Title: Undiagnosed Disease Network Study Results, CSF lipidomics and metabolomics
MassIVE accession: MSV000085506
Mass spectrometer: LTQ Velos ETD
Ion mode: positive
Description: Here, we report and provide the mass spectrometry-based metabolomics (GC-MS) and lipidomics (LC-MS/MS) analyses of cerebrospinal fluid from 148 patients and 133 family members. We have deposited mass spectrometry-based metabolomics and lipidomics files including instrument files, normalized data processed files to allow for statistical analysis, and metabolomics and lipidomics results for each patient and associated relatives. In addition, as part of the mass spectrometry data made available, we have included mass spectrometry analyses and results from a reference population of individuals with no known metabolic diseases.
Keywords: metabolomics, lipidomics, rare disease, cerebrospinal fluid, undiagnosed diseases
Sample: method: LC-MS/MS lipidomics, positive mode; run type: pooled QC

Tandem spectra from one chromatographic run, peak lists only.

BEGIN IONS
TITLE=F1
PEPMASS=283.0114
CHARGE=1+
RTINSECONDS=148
177.0887 100
133.0492 89
265.1232 27
195.1615 24
221.1949 12
239.1736 6
END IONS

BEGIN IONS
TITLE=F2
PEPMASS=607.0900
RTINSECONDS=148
598.2578 100
598.8863 37
314.9841 33
589.6343 14
590.3982 5
525.0920 4
END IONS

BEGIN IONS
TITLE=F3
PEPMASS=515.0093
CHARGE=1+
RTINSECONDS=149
186.9961 100
268.9996 50
104.9925 34
END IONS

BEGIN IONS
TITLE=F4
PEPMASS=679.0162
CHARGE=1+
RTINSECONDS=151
268.9994 100
186.9960 49
104.9924 11
END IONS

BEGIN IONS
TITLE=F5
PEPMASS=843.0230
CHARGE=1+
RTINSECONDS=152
679.0146 100
761.0239 37
515.0090 15
597.0322 5
END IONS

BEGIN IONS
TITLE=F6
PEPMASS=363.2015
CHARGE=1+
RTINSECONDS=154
193.0475 100
345.2835 19
215.0266 15
327.1978 7
285.2336 5
281.0554 4
309.1624 4
END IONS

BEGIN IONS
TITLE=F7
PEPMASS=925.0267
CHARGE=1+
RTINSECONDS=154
761.0278 100
843.0150 92
760.1773 12
597.0049 9
678.9594 8
END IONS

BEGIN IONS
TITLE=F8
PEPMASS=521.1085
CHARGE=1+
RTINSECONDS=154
350.9622 100
461.0833 38
504.2979 37
503.3097 28
439.1777 5
END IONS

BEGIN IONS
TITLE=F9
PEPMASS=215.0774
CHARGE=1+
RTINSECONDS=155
119.0396 100
197.1523 35
154.2023 13
187.1082 11
196.0510 10
97.0480 10
193.1201 7
183.1846 6
END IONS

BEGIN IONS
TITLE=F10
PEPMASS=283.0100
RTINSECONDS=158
133.0205 100
177.0727 93
89.0111 65
265.2248 36
195.0997 20
223.0433 13
251.1315 12
150.0963 12
221.2235 10
239.2456 9
123.0743 9
201.0490 6
208.9801 5
266.1853 5
208.1859 5
END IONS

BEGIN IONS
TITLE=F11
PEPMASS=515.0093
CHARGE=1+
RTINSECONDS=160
186.9959 100
268.9993 48
104.9924 32
END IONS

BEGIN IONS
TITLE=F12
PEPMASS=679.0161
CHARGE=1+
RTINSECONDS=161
268.9993 100
186.9960 49
104.9923 10
END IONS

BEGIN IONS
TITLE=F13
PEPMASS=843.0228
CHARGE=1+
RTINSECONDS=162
679.0204 100
761.0024 39
514.9986 15
678.0820 8
596.9950 4
END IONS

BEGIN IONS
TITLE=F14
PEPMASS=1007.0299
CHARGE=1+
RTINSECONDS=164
843.1018 100
925.1393 20
842.2089 13
679.0278 6
924.4788 5
END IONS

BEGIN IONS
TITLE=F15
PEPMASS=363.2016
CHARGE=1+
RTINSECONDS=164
163.1124 100
267.1757 44
215.0777 36
345.2072 33
285.1859 33
327.1962 28
309.1853 18
193.0943 11
199.0443 11
297.1859 10
145.1006 9
180.7987 8
238.8728 8
END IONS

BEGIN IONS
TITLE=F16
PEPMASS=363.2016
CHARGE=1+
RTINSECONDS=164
193.1020 100
345.2452 96
327.2167 47
285.0981 36
267.2036 36
215.0045 33
163.1125 20
309.3418 15
281.0143 11
297.2759 10
291.3453 10
121.0992 10
303.2939 9
299.2361 9
213.1704 8
346.0343 7
315.3026 6
225.1554 6
283.3213 6
275.2122 5
286.8649 5
285.9141 5
END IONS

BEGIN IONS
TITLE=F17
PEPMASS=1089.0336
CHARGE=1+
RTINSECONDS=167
924.9213 100
1006.9562 74
843.1365 15
761.0555 6
END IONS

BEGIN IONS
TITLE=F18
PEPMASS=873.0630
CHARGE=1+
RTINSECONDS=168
381.0423 100
463.0456 65
299.0386 44
545.0484 6
END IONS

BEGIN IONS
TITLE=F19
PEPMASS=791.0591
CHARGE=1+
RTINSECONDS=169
381.0423 100
299.0386 55
463.0457 43
END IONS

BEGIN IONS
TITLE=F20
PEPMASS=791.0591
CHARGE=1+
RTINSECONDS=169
709.1514 100
627.1226 16
708.5023 14
END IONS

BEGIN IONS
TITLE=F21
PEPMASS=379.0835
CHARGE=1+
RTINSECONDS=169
297.0363 100
215.0370 32
END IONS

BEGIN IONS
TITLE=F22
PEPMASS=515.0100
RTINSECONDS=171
186.9960 100
268.9994 82
104.9924 26
END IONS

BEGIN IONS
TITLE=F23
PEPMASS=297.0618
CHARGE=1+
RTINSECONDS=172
297.0618 100
215.0775 10
209.0790 2
222.1478 1
265.1387 1
END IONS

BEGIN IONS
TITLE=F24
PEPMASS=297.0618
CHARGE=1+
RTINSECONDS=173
215.0466 100
209.0225 45
279.2503 43
265.1120 20
251.1257 12
237.1482 12
222.1569 7
223.1884 7
239.1205 7
261.2167 6
181.1476 6
195.0460 6
123.0488 6
278.0373 5
165.0659 5
169.1556 5
280.2328 5
END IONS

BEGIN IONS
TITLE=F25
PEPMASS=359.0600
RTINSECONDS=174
299.0388 100
277.0570 67
152.9653 14
END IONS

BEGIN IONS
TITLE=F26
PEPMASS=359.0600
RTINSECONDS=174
299.0627 100
277.0598 12
END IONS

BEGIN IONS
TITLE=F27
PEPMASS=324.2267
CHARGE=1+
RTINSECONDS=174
249.1947 100
324.2271 78
END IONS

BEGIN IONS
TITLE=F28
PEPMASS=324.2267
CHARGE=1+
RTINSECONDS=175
249.2105 100
265.1888 8
306.1997 5
END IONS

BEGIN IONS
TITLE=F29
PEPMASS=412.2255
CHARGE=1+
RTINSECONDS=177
196.0410 100
323.1835 12
267.1205 11
128.9537 10
297.0622 10
324.1885 7
209.0786 7
354.0774 5
END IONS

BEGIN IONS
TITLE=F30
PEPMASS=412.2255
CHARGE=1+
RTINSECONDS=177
297.0285 100
395.2465 74
394.2686 68
353.1529 37
196.0837 35
393.3316 34
354.1354 32
352.2175 25
368.2488 24
324.2979 23
323.2798 22
380.2313 20
379.3798 19
350.9809 19
376.3084 14
267.1319 14
338.3144 14
309.1728 12
327.1570 11
298.1990 11
366.3851 11
281.1726 10
END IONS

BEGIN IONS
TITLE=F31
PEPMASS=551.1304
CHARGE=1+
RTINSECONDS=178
297.0619 100
299.0386 70
493.1139 22
152.9652 14
319.0440 6
277.0571 4
END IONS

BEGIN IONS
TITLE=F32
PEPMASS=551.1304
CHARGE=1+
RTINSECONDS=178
298.9813 100
297.0596 48
493.1180 29
298.2701 10
533.3165 6
319.0112 6
491.2895 6
END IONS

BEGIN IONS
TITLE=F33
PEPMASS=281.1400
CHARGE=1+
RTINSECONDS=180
221.1230 100
220.1170 45
206.1120 20
205.1058 18
249.1181 11
281.1373 8
188.0906 7
189.0968 7
248.1118 5
END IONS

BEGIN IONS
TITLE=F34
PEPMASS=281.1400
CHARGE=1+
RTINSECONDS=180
249.1014 100
248.0831 50
205.1102 17
221.1142 17
206.1195 16
220.1268 9
263.2222 8
END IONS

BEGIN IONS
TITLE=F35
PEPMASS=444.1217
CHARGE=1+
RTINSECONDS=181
444.1212 100
271.0697 37
196.0406 10
227.0798 4
243.0743 2
426.1217 2
END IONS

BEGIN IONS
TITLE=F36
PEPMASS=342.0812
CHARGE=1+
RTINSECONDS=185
324.1498 100
325.1204 18
209.1166 17
323.2675 14
322.1647 10
183.0903 7
181.0887 7
309.2361 7
281.1674 6
267.1649 6
210.1304 6
253.1099 5
END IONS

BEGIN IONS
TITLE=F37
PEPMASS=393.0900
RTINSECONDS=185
337.0588 100
375.2182 9
333.2366 4
END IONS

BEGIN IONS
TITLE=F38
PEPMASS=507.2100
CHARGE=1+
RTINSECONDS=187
353.2376 100
355.1899 99
490.2159 41
338.2142 39
336.2131 37
354.2388 12
201.2083 11
378.1991 7
184.2005 6
380.2386 5
END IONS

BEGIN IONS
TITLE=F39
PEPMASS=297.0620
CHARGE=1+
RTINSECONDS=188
279.1504 100
209.1083 31
251.1314 18
237.2233 14
265.1873 13
261.2849 9
222.2114 8
169.1846 8
165.1625 7
239.1282 7
223.2250 7
255.1110 7
233.2159 7
182.9929 6
181.1219 5
193.1922 5
269.0878 5
197.2530 4
227.2134 4
280.1725 4
179.1920 4
167.1765 4
END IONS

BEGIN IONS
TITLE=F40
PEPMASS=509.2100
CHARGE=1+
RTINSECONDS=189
338.1684 100
184.1564 81
201.1830 62
321.1416 37
172.0458 36
167.1299 21
475.1544 21
355.1948 15
159.1611 14
492.1808 12
209.1519 9
296.1460 8
363.1641 8
313.1727 8
337.1745 6
226.1784 6
185.1605 6
202.1872 6
197.0410 6
339.1711 5
142.1345 5
340.1750 4
END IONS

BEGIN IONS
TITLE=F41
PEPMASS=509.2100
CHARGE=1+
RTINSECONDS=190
355.2256 100
338.1951 37
492.2070 22
380.1979 6
356.2079 6
354.2677 6
201.2005 5
357.1884 5
END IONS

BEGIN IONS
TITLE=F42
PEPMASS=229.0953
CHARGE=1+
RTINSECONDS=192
211.0829 100
169.1376 45
186.0996 42
167.1484 39
153.1838 30
183.1243 30
212.0848 25
193.1980 24
155.0918 16
197.2213 14
173.2068 13
187.2422 12
137.1299 10
115.0983 9
179.0447 9
181.0796 9
194.2376 8
143.0353 8
159.1644 8
170.0794 7
151.1873 7
141.1152 7
END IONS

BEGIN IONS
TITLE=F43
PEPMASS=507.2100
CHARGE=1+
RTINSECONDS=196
355.2007 100
353.1989 96
338.1674 40
336.1778 38
490.1919 38
201.1955 11
354.3228 8
378.1957 7
184.1577 7
380.1836 6
END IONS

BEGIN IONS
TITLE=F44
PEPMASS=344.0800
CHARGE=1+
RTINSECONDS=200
344.0786 100
326.0686 46
325.0746 24
205.0349 4
END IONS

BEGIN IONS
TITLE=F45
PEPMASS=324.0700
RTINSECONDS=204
203.0637 100
305.2302 24
306.1968 16
297.0713 12
263.1589 9
265.2458 8
296.1392 5
264.1714 5
307.1618 5
END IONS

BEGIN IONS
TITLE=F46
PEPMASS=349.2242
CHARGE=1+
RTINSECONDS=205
331.1657 100
317.1885 30
289.1802 23
313.2530 19
332.2460 15
303.1750 11
291.1698 8
316.3009 7
273.0502 6
271.3163 6
205.1454 6
295.1725 5
275.2446 5
340.3386 5
123.1219 5
307.2854 4
305.0703 4
287.2393 4
321.2565 4
221.1945 4
203.1093 4
END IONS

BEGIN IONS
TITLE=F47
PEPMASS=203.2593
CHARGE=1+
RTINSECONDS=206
203.2593 100
186.2328 72
168.0688 30
144.0330 8
175.1124 4
161.0969 4
101.0085 4
185.1331 3
END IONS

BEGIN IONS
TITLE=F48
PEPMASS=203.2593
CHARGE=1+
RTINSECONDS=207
186.2131 100
63.0637 64
143.0507 28
185.1992 10
161.0298 5
END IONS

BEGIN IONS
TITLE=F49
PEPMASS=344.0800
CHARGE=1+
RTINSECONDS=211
344.0784 100
326.0680 44
325.0742 19
285.0602 5
205.0347 5
END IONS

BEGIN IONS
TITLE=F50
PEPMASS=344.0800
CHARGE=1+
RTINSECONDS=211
327.1909 100
326.1417 54
260.2305 15
284.2378 13
299.1728 11
285.1852 10
309.2774 9
325.1614 8
308.1458 7
281.2748 7
267.1554 6
302.1919 5
243.2517 5
327.8046 5
255.1754 5
298.1998 4
256.3079 4
END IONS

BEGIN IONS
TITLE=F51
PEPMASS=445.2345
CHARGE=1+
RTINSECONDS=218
428.2550 100
427.2399 15
428.9787 14
385.0303 6
387.2252 4
413.2243 4
END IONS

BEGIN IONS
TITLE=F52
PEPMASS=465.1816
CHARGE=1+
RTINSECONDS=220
433.1476 100
409.1219 70
387.1895 63
408.2475 9
END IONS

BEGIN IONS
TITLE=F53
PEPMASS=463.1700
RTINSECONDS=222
407.1033 100
463.1689 44
351.0404 20
275.0089 14
END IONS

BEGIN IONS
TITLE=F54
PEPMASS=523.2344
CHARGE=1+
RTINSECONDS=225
465.1856 100
463.2888 44
506.1852 42
505.1653 33
479.2526 9
435.2579 7
461.2679 7
512.1814 6
351.2276 6
487.4809 5
481.1969 5
477.5158 4
405.3735 4
441.2101 4
END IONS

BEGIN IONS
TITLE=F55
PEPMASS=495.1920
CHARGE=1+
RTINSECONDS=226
439.0975 100
495.1929 34
369.1519 13
END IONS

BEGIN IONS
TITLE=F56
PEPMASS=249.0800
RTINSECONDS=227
217.2758 100
109.1222 74
231.1820 60
189.1657 18
216.2351 10
203.1708 10
221.2219 7
191.2368 7
213.2046 6
187.2181 4
END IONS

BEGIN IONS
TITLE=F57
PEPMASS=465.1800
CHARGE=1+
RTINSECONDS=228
433.1193 100
387.2005 65
409.1386 50
408.2039 9
END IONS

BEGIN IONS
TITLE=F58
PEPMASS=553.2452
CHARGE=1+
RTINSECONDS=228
495.1912 100
439.1285 38
369.1838 12
313.1176 7
419.1516 7
440.3789 6
118.9922 5
94.9591 5
432.9962 5
512.0634 4
267.1812 4
462.3275 4
END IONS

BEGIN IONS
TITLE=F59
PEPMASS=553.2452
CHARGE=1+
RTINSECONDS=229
495.1771 100
END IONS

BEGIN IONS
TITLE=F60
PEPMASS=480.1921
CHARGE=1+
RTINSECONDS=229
463.1019 100
424.1049 8
471.8877 6
END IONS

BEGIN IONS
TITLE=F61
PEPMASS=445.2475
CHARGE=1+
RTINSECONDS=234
428.3164 100
427.3365 65
429.0901 8
END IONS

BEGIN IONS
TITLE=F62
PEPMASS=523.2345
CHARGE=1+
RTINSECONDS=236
506.2895 100
465.2792 83
463.1335 45
505.3895 17
504.5706 10
491.3585 8
443.5283 8
463.7858 6
435.3464 6
480.2922 6
251.1554 5
467.2020 5
409.3561 5
481.1599 4
479.2637 4
END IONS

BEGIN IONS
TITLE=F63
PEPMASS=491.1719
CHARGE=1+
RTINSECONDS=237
449.1041 100
435.0648 28
393.0688 19
448.2715 6
END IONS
